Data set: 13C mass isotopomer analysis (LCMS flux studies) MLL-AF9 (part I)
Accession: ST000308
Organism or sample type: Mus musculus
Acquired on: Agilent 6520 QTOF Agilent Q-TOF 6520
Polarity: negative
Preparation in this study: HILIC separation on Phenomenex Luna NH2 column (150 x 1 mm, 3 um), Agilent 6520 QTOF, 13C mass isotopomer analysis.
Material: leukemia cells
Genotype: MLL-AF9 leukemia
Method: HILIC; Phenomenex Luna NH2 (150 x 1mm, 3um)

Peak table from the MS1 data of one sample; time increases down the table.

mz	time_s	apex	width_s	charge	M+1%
601.443	1903	2.1e3	97	-	-
803.569	1903	1.8e3	87	-	-
775.548	1903	1.7e3	61	-	-
769.547	1903	1.2e3	18	-	-
330.080	1904	1.6e3	37	-	-
444.238	1904	1.4e3	49	-	-
728.529	1905	2.6e3	92	-	-
687.596	1905	2.3e3	29	-	-
850.638	1905	1.3e3	12	-	-
465.147	1906	4.9e3	8	-	-
802.561	1906	2.7e3	86	-	-
259.922	1906	1.6e3	19	-	-
676.495	1907	2.0e3	44	-	-
347.091	1908	1.5e3	56	-	-
729.531	1908	1.3e3	59	-	-
466.143	1909	2.0e3	10	-	-
771.572	1909	1.9e3	141	-	-
878.527	1910	1.5e3	68	1	48
726.534	1913	3.8e3	126	-	-
864.647	1913	1.4e3	59	-	-
632.505	1914	2.6e3	23	-	-
658.566	1914	2.4e3	171	-	-
232.923	1914	1.4e3	30	-	-
271.098	1915	2.5e3	50	-	-
629.541	1915	1.6e3	74	-	-
770.556	1916	3.6e3	270	-	-
251.031	1916	1.3e3	59	-	-
707.515	1917	1.2e3	33	-	-
774.547	1918	2.9e3	89	-	-
329.089	1918	1.9e3	15	-	-
311.165	1918	1.6e3	5	-	-
635.488	1918	1.6e3	144	-	-
289.059	1919	2.4e3	57	-	-
465.144	1921	5.2e3	36	-	-
359.116	1921	1.4e3	77	-	-
672.477	1921	1.3e3	68	-	-
215.032	1922	1.2e3	12	-	-
669.452	1923	2.0e3	161	1	44
850.650	1923	1.6e3	60	-	-
678.544	1923	1.3e3	67	-	-
